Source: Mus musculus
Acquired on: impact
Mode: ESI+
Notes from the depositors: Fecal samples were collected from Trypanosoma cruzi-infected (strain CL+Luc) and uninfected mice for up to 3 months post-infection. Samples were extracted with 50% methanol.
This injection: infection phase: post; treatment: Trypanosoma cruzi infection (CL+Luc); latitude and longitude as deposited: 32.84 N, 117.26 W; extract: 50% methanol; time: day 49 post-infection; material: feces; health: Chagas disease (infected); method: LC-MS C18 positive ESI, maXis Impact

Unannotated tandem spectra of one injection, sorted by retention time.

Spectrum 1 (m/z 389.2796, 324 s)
x:133.1058; intensity:590 | x:135.1209; intensity:556 | x:145.1057; intensity:567 | x:147.1211; intensity:811 | x:157.1053; intensity:471 | x:159.1221; intensity:845 |
x:161.1370; intensity:675 | x:353.2495; intensity:999 | x:355.2663; intensity:988 | x:371.2618; intensity:657

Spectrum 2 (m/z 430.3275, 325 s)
x:85.0341; intensity:999 | x:135.1209; intensity:165 | x:144.1068; intensity:340 | x:205.1993; intensity:231 | x:223.2086; intensity:241 | x:251.2035; intensity:152 |
x:287.2256; intensity:781 | x:288.2281; intensity:171 | x:325.2410; intensity:379 | x:353.2358; intensity:211

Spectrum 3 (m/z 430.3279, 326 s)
x:85.0341; intensity:999 | x:135.1216; intensity:118 | x:144.1066; intensity:250 | x:205.1994; intensity:123 | x:223.2089; intensity:157 | x:287.2252; intensity:539 |
x:325.2395; intensity:278 | x:353.2356; intensity:121 | x:355.2668; intensity:272 | x:356.2719; intensity:150

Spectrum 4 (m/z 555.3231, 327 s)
x:85.0340; intensity:672 | x:122.0318; intensity:274 | x:130.0908; intensity:540 | x:144.1063; intensity:562 | x:164.0421; intensity:267 | x:189.1676; intensity:348 |
x:203.1837; intensity:247 | x:274.1140; intensity:312 | x:333.2090; intensity:999 | x:334.2121; intensity:248

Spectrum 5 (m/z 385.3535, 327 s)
x:85.0345; intensity:52 | x:121.1066; intensity:54 | x:145.1022; intensity:51 | x:185.1364; intensity:53 | x:350.3081; intensity:645 | x:351.3120; intensity:110 |
x:353.2489; intensity:60 | x:367.3356; intensity:329 | x:368.3321; intensity:68 | x:383.2433; intensity:999

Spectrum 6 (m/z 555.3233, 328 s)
x:85.0339; intensity:896 | x:119.0902; intensity:313 | x:122.0318; intensity:279 | x:130.0913; intensity:643 | x:144.1067; intensity:582 | x:164.0415; intensity:257 |
x:183.0689; intensity:289 | x:189.1679; intensity:324 | x:274.1142; intensity:339 | x:333.2082; intensity:999

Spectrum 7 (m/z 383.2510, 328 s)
x:72.0870; intensity:340 | x:107.0901; intensity:226 | x:151.0796; intensity:454 | x:163.1531; intensity:225 | x:275.2037; intensity:314 | x:346.2780; intensity:804 |
x:350.3091; intensity:999 | x:363.3011; intensity:902 | x:364.3075; intensity:216 | x:367.3326; intensity:520

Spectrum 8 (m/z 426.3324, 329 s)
x:133.1055; intensity:69 | x:145.1060; intensity:65 | x:147.1220; intensity:77 | x:159.1205; intensity:94 | x:213.1686; intensity:104 | x:227.1842; intensity:64 |
x:245.1567; intensity:79 | x:355.2657; intensity:999 | x:356.2693; intensity:300 | x:373.2760; intensity:137

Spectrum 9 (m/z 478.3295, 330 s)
x:85.0337; intensity:458 | x:119.0905; intensity:214 | x:131.0911; intensity:205 | x:145.1067; intensity:170 | x:149.1008; intensity:427 | x:189.1333; intensity:195 |
x:317.1822; intensity:248 | x:319.2299; intensity:294 | x:335.1922; intensity:908 | x:353.2028; intensity:999

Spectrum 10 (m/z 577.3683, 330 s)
x:289.1945; intensity:62 | x:505.3369; intensity:999 | x:506.3401; intensity:246 | x:507.3406; intensity:43

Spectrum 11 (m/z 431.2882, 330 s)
x:85.0332; intensity:760 | x:95.0905; intensity:555 | x:107.0900; intensity:455 | x:121.1054; intensity:366 | x:145.1048; intensity:513 | x:147.1209; intensity:439 |
x:159.1223; intensity:479 | x:413.3073; intensity:999 | x:414.3058; intensity:366 | x:429.2678; intensity:382

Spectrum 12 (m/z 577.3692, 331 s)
x:505.3368; intensity:999 | x:506.3404; intensity:265 | x:507.3441; intensity:47

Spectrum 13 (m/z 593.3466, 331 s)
x:124.0806; intensity:67 | x:180.1061; intensity:999 | x:181.1094; intensity:123 | x:303.1735; intensity:681 | x:304.1765; intensity:138 | x:343.1680; intensity:176 |
x:344.1743; intensity:104 | x:468.2511; intensity:137 | x:469.2550; intensity:46

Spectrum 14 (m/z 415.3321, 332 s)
x:85.0347; intensity:752 | x:109.1063; intensity:230 | x:119.0898; intensity:215 | x:133.1047; intensity:254 | x:145.1069; intensity:292 | x:159.1222; intensity:412 |
x:161.1364; intensity:220 | x:199.1519; intensity:274 | x:213.1662; intensity:380 | x:397.3133; intensity:999

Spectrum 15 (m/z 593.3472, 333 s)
x:124.0802; intensity:72 | x:180.1061; intensity:999 | x:181.1091; intensity:105 | x:303.1735; intensity:528 | x:304.1765; intensity:104 | x:343.1684; intensity:145 |
x:344.1745; intensity:97 | x:468.2516; intensity:103 | x:469.2546; intensity:33

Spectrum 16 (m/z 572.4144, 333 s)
x:103.0806; intensity:193 | x:117.0956; intensity:105 | x:131.0748; intensity:999 | x:132.0783; intensity:84 | x:175.1368; intensity:54 | x:189.1162; intensity:106 |
x:505.3368; intensity:648

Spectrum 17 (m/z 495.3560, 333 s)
x:123.0488; intensity:182 | x:149.1010; intensity:163 | x:183.1899; intensity:336 | x:255.1742; intensity:999 | x:331.2295; intensity:275 | x:334.2397; intensity:162 |
x:432.3143; intensity:181 | x:477.3366; intensity:336 | x:492.3358; intensity:271 | x:493.3346; intensity:168

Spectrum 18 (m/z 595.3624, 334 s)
x:124.0807; intensity:49 | x:180.1062; intensity:999 | x:181.1093; intensity:123 | x:303.1735; intensity:420 | x:304.1768; intensity:78 | x:343.1682; intensity:49 |
x:344.1742; intensity:37 | x:345.1828; intensity:31 | x:468.2512; intensity:38 | x:470.2664; intensity:55

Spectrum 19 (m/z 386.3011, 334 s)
x:81.0759; intensity:251 | x:83.0910; intensity:213 | x:95.0908; intensity:999 | x:97.1060; intensity:107 | x:109.1061; intensity:852 | x:123.1221; intensity:276 |
x:144.1064; intensity:298 | x:165.1683; intensity:495 | x:183.1785; intensity:521 | x:327.2190; intensity:98

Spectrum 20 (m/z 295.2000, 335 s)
x:81.0769; intensity:74 | x:123.0491; intensity:999 | x:131.0780; intensity:210 | x:154.0805; intensity:200 | x:163.0801; intensity:79 | x:166.0902; intensity:108 |
x:174.0974; intensity:120 | x:180.1085; intensity:77 | x:203.1161; intensity:149 | x:232.1398; intensity:70

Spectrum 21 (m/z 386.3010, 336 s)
x:81.0750; intensity:233 | x:95.0903; intensity:999 | x:109.1060; intensity:841 | x:123.1209; intensity:239 | x:144.1066; intensity:228 | x:155.0899; intensity:250 |
x:165.1682; intensity:319 | x:183.1783; intensity:417 | x:311.2035; intensity:287 | x:369.2447; intensity:413

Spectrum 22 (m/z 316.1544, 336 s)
x:95.0904; intensity:136 | x:124.0800; intensity:169 | x:135.1208; intensity:127 | x:180.1066; intensity:999 | x:181.1081; intensity:225 | x:222.0474; intensity:212 |
x:224.0623; intensity:158 | x:240.0575; intensity:563 | x:242.0728; intensity:128 | x:258.0697; intensity:262

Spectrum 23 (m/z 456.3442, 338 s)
x:85.0340; intensity:965 | x:121.1063; intensity:403 | x:135.1209; intensity:412 | x:144.1064; intensity:373 | x:149.1006; intensity:294 | x:149.1370; intensity:213 |
x:259.2094; intensity:223 | x:277.2195; intensity:999 | x:361.2406; intensity:232 | x:379.2505; intensity:321

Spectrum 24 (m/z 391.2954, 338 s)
x:133.1056; intensity:201 | x:147.1210; intensity:346 | x:161.1374; intensity:229 | x:201.1679; intensity:236 | x:215.1830; intensity:999 | x:309.2626; intensity:316 |
x:327.2705; intensity:836 | x:337.2541; intensity:203 | x:355.2653; intensity:526 | x:373.2768; intensity:204

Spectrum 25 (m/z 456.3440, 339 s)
x:85.0340; intensity:999 | x:121.1058; intensity:323 | x:135.1213; intensity:352 | x:144.1066; intensity:306 | x:147.1212; intensity:164 | x:149.1009; intensity:227 |
x:259.2092; intensity:147 | x:277.2200; intensity:698 | x:361.2395; intensity:177 | x:379.2492; intensity:211

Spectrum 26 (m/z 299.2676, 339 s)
x:81.0760; intensity:658 | x:83.0914; intensity:431 | x:93.0747; intensity:601 | x:95.0910; intensity:999 | x:107.0906; intensity:542 | x:109.1059; intensity:790 |
x:121.1059; intensity:668 | x:133.1060; intensity:597 | x:135.1217; intensity:573 | x:161.1369; intensity:455

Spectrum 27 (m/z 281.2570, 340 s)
x:81.0758; intensity:501 | x:83.0910; intensity:380 | x:93.0747; intensity:407 | x:95.0916; intensity:999 | x:109.1058; intensity:639 | x:119.0903; intensity:437 |
x:121.1065; intensity:454 | x:133.1062; intensity:441 | x:135.1213; intensity:438 | x:147.1205; intensity:444

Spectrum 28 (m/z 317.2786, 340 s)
x:81.0757; intensity:528 | x:83.0915; intensity:575 | x:95.0908; intensity:999 | x:97.1065; intensity:539 | x:109.1062; intensity:782 | x:121.1060; intensity:584 |
x:133.1057; intensity:575 | x:135.1213; intensity:502 | x:147.1211; intensity:528 | x:149.1369; intensity:641

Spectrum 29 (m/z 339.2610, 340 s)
x:135.1214; intensity:53 | x:180.1044; intensity:141 | x:182.0657; intensity:65 | x:228.0513; intensity:999 | x:229.0542; intensity:135 | x:230.0491; intensity:47 |
x:242.0768; intensity:42 | x:256.0530; intensity:38 | x:282.0286; intensity:51 | x:337.2079; intensity:39

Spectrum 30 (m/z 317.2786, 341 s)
x:81.0753; intensity:533 | x:83.0914; intensity:582 | x:95.0906; intensity:999 | x:97.1057; intensity:567 | x:109.1061; intensity:737 | x:121.1056; intensity:626 |
x:133.1054; intensity:480 | x:135.1211; intensity:553 | x:147.1207; intensity:444 | x:161.1356; intensity:434

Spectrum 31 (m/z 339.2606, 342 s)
x:119.0902; intensity:59 | x:135.1191; intensity:47 | x:145.1041; intensity:45 | x:147.1217; intensity:50 | x:180.1047; intensity:144 | x:228.0507; intensity:999 |
x:229.0542; intensity:201 | x:242.0716; intensity:58 | x:282.0323; intensity:73 | x:337.2336; intensity:88

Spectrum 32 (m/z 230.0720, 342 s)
x:130.0329; intensity:204 | x:158.0643; intensity:466 | x:169.0566; intensity:397 | x:170.0635; intensity:94 | x:174.0408; intensity:231 | x:196.0794; intensity:80 |
x:197.0882; intensity:110 | x:202.0360; intensity:999 | x:203.0393; intensity:100 | x:215.0445; intensity:99

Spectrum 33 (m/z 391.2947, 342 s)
x:133.1064; intensity:346 | x:147.1213; intensity:509 | x:159.1215; intensity:367 | x:161.1372; intensity:591 | x:201.1676; intensity:340 | x:215.1831; intensity:546 |
x:309.2609; intensity:597 | x:327.2714; intensity:671 | x:337.2543; intensity:389 | x:355.2668; intensity:999

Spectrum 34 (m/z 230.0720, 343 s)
x:130.0328; intensity:124 | x:158.0650; intensity:279 | x:169.0570; intensity:410 | x:170.0625; intensity:85 | x:174.0404; intensity:222 | x:184.0794; intensity:74 |
x:197.0874; intensity:106 | x:202.0359; intensity:999 | x:202.0721; intensity:101 | x:203.0377; intensity:83

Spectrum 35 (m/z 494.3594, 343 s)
x:85.0342; intensity:407 | x:123.0488; intensity:746 | x:144.1069; intensity:128 | x:163.0800; intensity:52 | x:305.2505; intensity:186 | x:306.2550; intensity:53 |
x:333.2455; intensity:999 | x:334.2486; intensity:272 | x:435.2774; intensity:253 | x:436.2804; intensity:81

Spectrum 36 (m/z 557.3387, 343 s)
x:85.0344; intensity:482 | x:122.0322; intensity:187 | x:130.0909; intensity:364 | x:131.0759; intensity:169 | x:135.1216; intensity:208 | x:144.1062; intensity:342 |
x:274.1152; intensity:201 | x:335.2257; intensity:999 | x:336.2252; intensity:209 | x:555.3133; intensity:181

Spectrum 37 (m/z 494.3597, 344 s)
x:85.0341; intensity:552 | x:123.0490; intensity:915 | x:124.0523; intensity:81 | x:137.0641; intensity:55 | x:144.1066; intensity:163 | x:305.2512; intensity:219 |
x:333.2456; intensity:999 | x:334.2487; intensity:278 | x:435.2767; intensity:214 | x:436.2798; intensity:74

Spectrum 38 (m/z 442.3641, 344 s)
x:83.0911; intensity:55 | x:85.0341; intensity:999 | x:86.0376; intensity:59 | x:95.0909; intensity:72 | x:109.1065; intensity:71 | x:121.1058; intensity:55 |
x:135.1215; intensity:58 | x:144.1063; intensity:271 | x:147.1222; intensity:59 | x:263.2401; intensity:89

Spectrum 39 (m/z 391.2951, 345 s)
x:133.1060; intensity:335 | x:145.1058; intensity:245 | x:147.1208; intensity:374 | x:159.1217; intensity:593 | x:161.1375; intensity:330 | x:199.1523; intensity:266 |
x:215.1834; intensity:318 | x:309.2608; intensity:298 | x:327.2723; intensity:357 | x:355.2663; intensity:999

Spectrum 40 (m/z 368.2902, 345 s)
x:85.0344; intensity:999 | x:91.0591; intensity:111 | x:95.0910; intensity:146 | x:109.1062; intensity:93 | x:133.1061; intensity:133 | x:144.1063; intensity:251 |
x:147.1197; intensity:101 | x:159.1216; intensity:106 | x:161.1376; intensity:112 | x:189.1693; intensity:91

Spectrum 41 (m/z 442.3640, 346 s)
x:81.0759; intensity:46 | x:85.0341; intensity:999 | x:86.0374; intensity:48 | x:95.0904; intensity:74 | x:109.1061; intensity:50 | x:123.1220; intensity:53 |
x:144.1064; intensity:235 | x:147.1215; intensity:48 | x:149.1005; intensity:55 | x:263.2406; intensity:54

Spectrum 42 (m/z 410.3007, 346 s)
x:91.0583; intensity:186 | x:93.0752; intensity:207 | x:107.0896; intensity:262 | x:109.1042; intensity:216 | x:119.0898; intensity:584 | x:133.1059; intensity:637 |
x:144.1069; intensity:217 | x:147.1216; intensity:335 | x:163.1517; intensity:316 | x:189.1679; intensity:999

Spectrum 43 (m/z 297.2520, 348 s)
x:81.0754; intensity:719 | x:93.0751; intensity:576 | x:95.0913; intensity:999 | x:105.0748; intensity:314 | x:107.0909; intensity:491 | x:109.1054; intensity:578 |
x:119.0906; intensity:340 | x:121.1065; intensity:303 | x:133.1053; intensity:291 | x:135.1218; intensity:396

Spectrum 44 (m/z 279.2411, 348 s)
x:81.0757; intensity:836 | x:91.0598; intensity:371 | x:93.0757; intensity:540 | x:95.0908; intensity:999 | x:107.0908; intensity:470 | x:109.1062; intensity:492 |
x:119.0908; intensity:358 | x:121.1063; intensity:458 | x:135.1217; intensity:378 | x:225.1361; intensity:358

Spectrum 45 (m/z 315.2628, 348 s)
x:81.0756; intensity:613 | x:93.0754; intensity:345 | x:95.0907; intensity:999 | x:107.0906; intensity:364 | x:109.1066; intensity:664 | x:121.1061; intensity:527 |
x:123.1216; intensity:324 | x:135.1213; intensity:403 | x:261.2247; intensity:381 | x:279.2343; intensity:345

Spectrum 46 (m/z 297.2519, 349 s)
x:79.0602; intensity:275 | x:81.0760; intensity:577 | x:93.0756; intensity:448 | x:95.0909; intensity:999 | x:107.0909; intensity:353 | x:109.1058; intensity:473 |
x:121.1062; intensity:532 | x:133.1051; intensity:239 | x:135.1216; intensity:373 | x:279.2355; intensity:273

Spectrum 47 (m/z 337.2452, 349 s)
x:121.1088; intensity:140 | x:136.0580; intensity:139 | x:145.1069; intensity:165 | x:147.1210; intensity:197 | x:159.1214; intensity:195 | x:227.1803; intensity:104 |
x:241.1988; intensity:105 | x:283.0616; intensity:250 | x:321.2614; intensity:312 | x:335.2226; intensity:999

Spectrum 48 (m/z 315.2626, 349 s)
x:81.0758; intensity:732 | x:93.0754; intensity:370 | x:95.0908; intensity:999 | x:107.0907; intensity:393 | x:109.1060; intensity:827 | x:121.1061; intensity:565 |
x:123.1216; intensity:330 | x:135.1213; intensity:440 | x:261.2245; intensity:382 | x:279.2354; intensity:340

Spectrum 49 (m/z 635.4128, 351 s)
x:563.3787; intensity:999 | x:564.3819; intensity:320 | x:565.3816; intensity:67

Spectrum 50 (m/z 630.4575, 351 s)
x:103.0803; intensity:138 | x:117.0965; intensity:39 | x:131.0749; intensity:999 | x:132.0778; intensity:55 | x:175.1362; intensity:50 | x:189.1153; intensity:106 |
x:247.1591; intensity:34 | x:397.3503; intensity:32 | x:563.3785; intensity:399

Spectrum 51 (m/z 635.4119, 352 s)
x:131.0764; intensity:37 | x:563.3783; intensity:999 | x:564.3806; intensity:288 | x:565.3864; intensity:51

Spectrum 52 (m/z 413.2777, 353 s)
x:133.1066; intensity:378 | x:135.1211; intensity:419 | x:147.1203; intensity:371 | x:149.1384; intensity:415 | x:159.1206; intensity:339 | x:161.1365; intensity:342 |
x:357.2816; intensity:999 | x:392.7520; intensity:362 | x:401.7575; intensity:451 | x:411.2209; intensity:340

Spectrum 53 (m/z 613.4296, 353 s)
x:103.0806; intensity:212 | x:117.0958; intensity:76 | x:131.0751; intensity:999 | x:132.0791; intensity:85 | x:175.1359; intensity:65 | x:189.1167; intensity:61 |
x:309.2613; intensity:104 | x:313.1581; intensity:99 | x:355.2664; intensity:202 | x:373.2750; intensity:100

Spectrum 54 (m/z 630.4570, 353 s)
x:103.0811; intensity:180 | x:117.0956; intensity:87 | x:131.0747; intensity:999 | x:132.0779; intensity:89 | x:175.1403; intensity:47 | x:189.1169; intensity:139 |
x:247.1562; intensity:40 | x:309.2570; intensity:58 | x:355.2667; intensity:62 | x:563.3799; intensity:451

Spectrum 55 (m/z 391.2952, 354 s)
x:145.1057; intensity:622 | x:147.1213; intensity:177 | x:149.1371; intensity:225 | x:199.1522; intensity:232 | x:201.1674; intensity:177 | x:215.1833; intensity:230 |
x:309.2607; intensity:999 | x:310.2644; intensity:222 | x:337.2553; intensity:239 | x:355.2658; intensity:561

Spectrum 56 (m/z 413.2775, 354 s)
x:95.0905; intensity:550 | x:135.1219; intensity:528 | x:145.1053; intensity:714 | x:147.1205; intensity:691 | x:159.1201; intensity:885 | x:161.1366; intensity:730 |
x:215.1825; intensity:531 | x:355.2648; intensity:999 | x:392.7516; intensity:878 | x:401.7576; intensity:553

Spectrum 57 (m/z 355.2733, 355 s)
x:133.1049; intensity:258 | x:135.1217; intensity:188 | x:145.1059; intensity:761 | x:147.1217; intensity:279 | x:149.1374; intensity:359 | x:159.1224; intensity:187 |
x:161.1364; intensity:177 | x:199.1530; intensity:226 | x:215.1830; intensity:174 | x:309.2608; intensity:999

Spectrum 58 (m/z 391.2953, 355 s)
x:145.1059; intensity:669 | x:147.1213; intensity:255 | x:149.1370; intensity:233 | x:199.1520; intensity:264 | x:213.1675; intensity:210 | x:215.1837; intensity:243 |
x:309.2606; intensity:999 | x:310.2642; intensity:236 | x:337.2560; intensity:229 | x:355.2660; intensity:528

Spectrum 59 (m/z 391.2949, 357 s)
x:145.1055; intensity:739 | x:147.1213; intensity:999 | x:159.1210; intensity:302 | x:161.1369; intensity:332 | x:199.1518; intensity:423 | x:213.1674; intensity:401 |
x:309.2604; intensity:658 | x:325.2550; intensity:939 | x:353.2495; intensity:293 | x:355.2650; intensity:399

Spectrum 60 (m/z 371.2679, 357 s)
x:133.1057; intensity:232 | x:145.1058; intensity:624 | x:147.1215; intensity:999 | x:161.1366; intensity:261 | x:193.0527; intensity:352 | x:199.1526; intensity:437 |
x:213.1691; intensity:283 | x:307.2458; intensity:270 | x:325.2570; intensity:715 | x:353.2510; intensity:220

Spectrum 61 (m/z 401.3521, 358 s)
x:119.0906; intensity:423 | x:121.1062; intensity:452 | x:133.1051; intensity:465 | x:135.1213; intensity:667 | x:147.1213; intensity:592 | x:159.1214; intensity:455 |
x:161.1376; intensity:630 | x:201.1665; intensity:442 | x:215.1842; intensity:457 | x:383.3318; intensity:999

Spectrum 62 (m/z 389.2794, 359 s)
x:145.1058; intensity:741 | x:147.1209; intensity:999 | x:199.1520; intensity:378 | x:213.1674; intensity:372 | x:228.0519; intensity:308 | x:307.2456; intensity:310 |
x:309.2603; intensity:494 | x:325.2554; intensity:954 | x:353.2490; intensity:311 | x:355.2648; intensity:327

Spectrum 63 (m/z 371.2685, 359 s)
x:85.0339; intensity:508 | x:133.1049; intensity:233 | x:135.1211; intensity:208 | x:145.1055; intensity:590 | x:147.1207; intensity:688 | x:159.1212; intensity:318 |
x:199.1507; intensity:329 | x:213.1669; intensity:272 | x:325.2546; intensity:398 | x:355.2656; intensity:999

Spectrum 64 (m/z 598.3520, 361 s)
x:146.0648; intensity:129 | x:162.0593; intensity:999 | x:163.0623; intensity:102 | x:190.0537; intensity:530 | x:191.0574; intensity:62 | x:208.0644; intensity:939 |
x:209.0671; intensity:123 | x:311.1428; intensity:61 | x:355.2667; intensity:647 | x:356.2689; intensity:183

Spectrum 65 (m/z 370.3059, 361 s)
x:85.0337; intensity:657 | x:133.1061; intensity:267 | x:145.1053; intensity:352 | x:147.1201; intensity:391 | x:159.1207; intensity:322 | x:161.1367; intensity:297 |
x:199.1521; intensity:415 | x:213.1678; intensity:280 | x:268.2656; intensity:744 | x:355.2657; intensity:999

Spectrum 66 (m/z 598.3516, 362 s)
x:146.0645; intensity:80 | x:162.0595; intensity:999 | x:163.0632; intensity:91 | x:190.0541; intensity:565 | x:208.0644; intensity:922 | x:209.0668; intensity:95 |
x:297.1266; intensity:97 | x:311.1422; intensity:99 | x:355.2661; intensity:616 | x:356.2699; intensity:190

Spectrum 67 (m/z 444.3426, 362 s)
x:85.0341; intensity:999 | x:135.1208; intensity:210 | x:144.1061; intensity:321 | x:149.1004; intensity:368 | x:151.0797; intensity:925 | x:191.1108; intensity:671 |
x:205.2002; intensity:294 | x:223.2108; intensity:212 | x:287.2266; intensity:563 | x:325.2431; intensity:223

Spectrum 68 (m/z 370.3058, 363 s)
x:85.0341; intensity:999 | x:107.0907; intensity:107 | x:121.1064; intensity:113 | x:144.1059; intensity:200 | x:145.1069; intensity:124 | x:159.1227; intensity:105 |
x:191.1837; intensity:103 | x:268.2660; intensity:317 | x:311.2253; intensity:167 | x:355.2666; intensity:192

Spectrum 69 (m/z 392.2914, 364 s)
x:85.0336; intensity:999 | x:107.0911; intensity:225 | x:126.0258; intensity:257 | x:133.1063; intensity:197 | x:145.1055; intensity:273 | x:147.1214; intensity:211 |
x:159.1199; intensity:207 | x:309.2603; intensity:289 | x:333.2079; intensity:226 | x:355.2671; intensity:252

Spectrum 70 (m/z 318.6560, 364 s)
x:93.0751; intensity:122 | x:159.1201; intensity:141 | x:210.0449; intensity:139 | x:220.0331; intensity:156 | x:238.0405; intensity:201 | x:246.0128; intensity:125 |
x:254.0375; intensity:120 | x:256.0545; intensity:187 | x:264.0226; intensity:263 | x:282.0304; intensity:999

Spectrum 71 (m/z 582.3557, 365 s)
x:146.0645; intensity:999 | x:147.0676; intensity:98 | x:162.0592; intensity:74 | x:174.0593; intensity:557 | x:175.0620; intensity:65 | x:190.0528; intensity:40 |
x:192.0696; intensity:646 | x:193.0728; intensity:73 | x:208.0641; intensity:49 | x:355.2651; intensity:116

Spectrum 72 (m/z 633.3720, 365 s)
x:85.0342; intensity:999 | x:122.0318; intensity:394 | x:130.0911; intensity:788 | x:131.0904; intensity:329 | x:144.1069; intensity:799 | x:145.1066; intensity:299 |
x:164.0422; intensity:294 | x:274.1144; intensity:431 | x:411.2543; intensity:443 | x:563.3775; intensity:565

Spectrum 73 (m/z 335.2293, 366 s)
x:123.0842; intensity:55 | x:135.1208; intensity:52 | x:151.0799; intensity:999 | x:152.0829; intensity:105 | x:159.1238; intensity:33 | x:177.0957; intensity:80 |
x:191.1088; intensity:111 | x:205.1250; intensity:39

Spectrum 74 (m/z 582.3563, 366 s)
x:146.0643; intensity:999 | x:147.0677; intensity:114 | x:162.0590; intensity:118 | x:174.0589; intensity:599 | x:175.0631; intensity:74 | x:190.0537; intensity:46 |
x:192.0694; intensity:719 | x:193.0725; intensity:93 | x:208.0639; intensity:72 | x:355.2672; intensity:90

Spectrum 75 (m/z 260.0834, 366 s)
x:158.0652; intensity:35 | x:175.0487; intensity:46 | x:200.0745; intensity:56 | x:203.0437; intensity:208 | x:212.0732; intensity:48 | x:216.0509; intensity:153 |
x:228.0499; intensity:42 | x:230.0293; intensity:122 | x:245.0535; intensity:999 | x:246.0567; intensity:111

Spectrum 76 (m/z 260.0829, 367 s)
x:175.0484; intensity:48 | x:200.0742; intensity:51 | x:203.0440; intensity:212 | x:212.0745; intensity:52 | x:216.0511; intensity:145 | x:217.0565; intensity:40 |
x:228.0528; intensity:40 | x:230.0316; intensity:124 | x:245.0539; intensity:999 | x:246.0587; intensity:101

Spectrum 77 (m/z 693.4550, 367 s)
x:131.0755; intensity:73 | x:305.2151; intensity:73 | x:621.4201; intensity:999 | x:622.4229; intensity:344 | x:623.4300; intensity:83

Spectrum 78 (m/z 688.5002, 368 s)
x:103.0800; intensity:109 | x:117.0957; intensity:105 | x:131.0748; intensity:999 | x:132.0790; intensity:80 | x:175.1381; intensity:52 | x:189.1157; intensity:126 |
x:247.1581; intensity:43 | x:305.1988; intensity:30 | x:621.4217; intensity:244

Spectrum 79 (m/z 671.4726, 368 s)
x:103.0808; intensity:194 | x:117.0962; intensity:115 | x:131.0750; intensity:999 | x:132.0791; intensity:70 | x:175.1397; intensity:51 | x:189.1170; intensity:82

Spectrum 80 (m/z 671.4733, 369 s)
x:103.0804; intensity:194 | x:117.0958; intensity:102 | x:131.0749; intensity:999 | x:132.0782; intensity:52 | x:175.1389; intensity:57 | x:189.1164; intensity:79 |
x:335.2236; intensity:34 | x:362.2688; intensity:43 | x:390.2293; intensity:38 | x:668.4771; intensity:49

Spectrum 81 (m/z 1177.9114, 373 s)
x:339.2714; intensity:51 | x:357.2819; intensity:999 | x:358.2852; intensity:256 | x:359.2881; intensity:34 | x:375.2923; intensity:191 | x:376.2955; intensity:49 |
x:785.5942; intensity:150 | x:786.5978; intensity:80

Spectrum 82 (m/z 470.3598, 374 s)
x:85.0341; intensity:999 | x:121.1058; intensity:372 | x:135.1219; intensity:374 | x:144.1067; intensity:314 | x:149.1369; intensity:153 | x:259.2079; intensity:159 |
x:277.2197; intensity:774 | x:278.2229; intensity:216 | x:361.2398; intensity:152 | x:379.2507; intensity:269

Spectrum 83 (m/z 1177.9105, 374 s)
x:339.2707; intensity:51 | x:357.2813; intensity:999 | x:358.2845; intensity:256 | x:359.2878; intensity:35 | x:375.2918; intensity:173 | x:376.2948; intensity:45 |
x:785.5928; intensity:116 | x:786.5962; intensity:61

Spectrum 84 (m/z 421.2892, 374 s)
x:81.0756; intensity:80 | x:107.0911; intensity:127 | x:109.1061; intensity:136 | x:149.1004; intensity:999 | x:149.1383; intensity:117 | x:150.1019; intensity:98 |
x:189.1309; intensity:241 | x:203.1495; intensity:104 | x:357.2807; intensity:115 | x:405.2363; intensity:85

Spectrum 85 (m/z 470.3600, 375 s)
x:85.0340; intensity:999 | x:109.1062; intensity:190 | x:121.1062; intensity:375 | x:133.1059; intensity:215 | x:135.1198; intensity:232 | x:144.1065; intensity:399 |
x:161.1365; intensity:184 | x:277.2191; intensity:708 | x:361.2430; intensity:288 | x:379.2509; intensity:181

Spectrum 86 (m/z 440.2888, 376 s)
x:107.0910; intensity:68 | x:109.1062; intensity:63 | x:149.1005; intensity:162 | x:161.1368; intensity:62 | x:187.1517; intensity:61 | x:189.1325; intensity:70 |
x:268.2662; intensity:115 | x:299.2614; intensity:999 | x:300.2650; intensity:202 | x:437.3522; intensity:74

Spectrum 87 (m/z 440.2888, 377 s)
x:95.0904; intensity:57 | x:109.1076; intensity:70 | x:135.1210; intensity:51 | x:149.1003; intensity:116 | x:158.0974; intensity:90 | x:268.2666; intensity:152 |
x:299.2609; intensity:999 | x:300.2642; intensity:260 | x:437.3520; intensity:216 | x:438.3538; intensity:101

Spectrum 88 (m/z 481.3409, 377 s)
x:149.1006; intensity:65 | x:184.0770; intensity:226 | x:306.2821; intensity:999 | x:307.2859; intensity:280 | x:308.2886; intensity:38 | x:397.2740; intensity:79

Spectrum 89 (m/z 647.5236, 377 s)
x:95.0910; intensity:64 | x:109.1065; intensity:47 | x:123.1216; intensity:60 | x:243.2140; intensity:62 | x:261.2238; intensity:206 | x:262.2291; intensity:56 |
x:279.2348; intensity:999 | x:280.2387; intensity:182 | x:297.2458; intensity:291 | x:298.2491; intensity:62

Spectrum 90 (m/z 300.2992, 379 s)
x:93.0749; intensity:100 | x:95.0910; intensity:170 | x:105.0753; intensity:64 | x:107.0908; intensity:107 | x:145.1041; intensity:58 | x:252.2726; intensity:435 |
x:253.2786; intensity:66 | x:264.2722; intensity:377 | x:282.2832; intensity:999 | x:283.2813; intensity:124

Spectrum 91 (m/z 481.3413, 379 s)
x:149.1007; intensity:104 | x:184.0780; intensity:247 | x:189.1316; intensity:35 | x:306.2826; intensity:999 | x:307.2852; intensity:320 | x:308.2897; intensity:37 |
x:397.2750; intensity:89 | x:479.2809; intensity:36

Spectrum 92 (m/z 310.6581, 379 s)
x:123.0491; intensity:691 | x:204.0379; intensity:148 | x:220.0314; intensity:243 | x:222.0481; intensity:167 | x:230.0181; intensity:171 | x:238.0423; intensity:420 |
x:240.0576; intensity:251 | x:248.0264; intensity:431 | x:266.0369; intensity:999 | x:284.0461; intensity:212

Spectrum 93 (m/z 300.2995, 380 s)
x:81.0772; intensity:109 | x:93.0760; intensity:102 | x:95.0900; intensity:105 | x:107.0909; intensity:98 | x:109.1066; intensity:67 | x:252.2722; intensity:489 |
x:264.2731; intensity:481 | x:265.2747; intensity:62 | x:282.2819; intensity:999 | x:283.2869; intensity:194

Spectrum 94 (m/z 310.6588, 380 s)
x:123.0490; intensity:514 | x:202.0227; intensity:128 | x:220.0325; intensity:216 | x:222.0466; intensity:157 | x:230.0175; intensity:224 | x:238.0426; intensity:471 |
x:240.0579; intensity:331 | x:248.0267; intensity:495 | x:266.0367; intensity:999 | x:284.0461; intensity:170

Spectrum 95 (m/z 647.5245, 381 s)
x:95.0911; intensity:45 | x:109.1055; intensity:61 | x:137.1362; intensity:53 | x:243.2122; intensity:62 | x:261.2249; intensity:226 | x:262.2267; intensity:49 |
x:279.2353; intensity:999 | x:280.2393; intensity:216 | x:297.2455; intensity:238 | x:298.2491; intensity:61

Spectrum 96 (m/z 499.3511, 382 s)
x:131.0720; intensity:36 | x:187.0411; intensity:49 | x:333.2434; intensity:266 | x:334.2436; intensity:42 | x:461.2937; intensity:108 | x:461.7876; intensity:51 |
x:479.3141; intensity:57 | x:497.2407; intensity:44 | x:497.3221; intensity:999 | x:497.8052; intensity:132

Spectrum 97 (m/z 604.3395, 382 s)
x:146.0642; intensity:36 | x:165.0955; intensity:51 | x:174.0578; intensity:57 | x:192.0679; intensity:55 | x:214.0518; intensity:999 | x:215.0531; intensity:109 |
x:355.2664; intensity:51 | x:356.2681; intensity:44 | x:413.2690; intensity:350 | x:414.2726; intensity:87

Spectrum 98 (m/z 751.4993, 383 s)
x:131.0752; intensity:208 | x:132.0795; intensity:82 | x:679.4622; intensity:999 | x:680.4644; intensity:328 | x:681.4606; intensity:99

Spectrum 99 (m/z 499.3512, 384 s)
x:124.0443; intensity:56 | x:147.1218; intensity:62 | x:161.1343; intensity:52 | x:333.2426; intensity:154 | x:461.2974; intensity:146 | x:461.7987; intensity:104 |
x:479.3159; intensity:57 | x:496.3154; intensity:53 | x:497.3151; intensity:999 | x:497.8069; intensity:379

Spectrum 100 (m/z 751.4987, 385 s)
x:131.0740; intensity:242 | x:679.4604; intensity:999 | x:680.4636; intensity:293
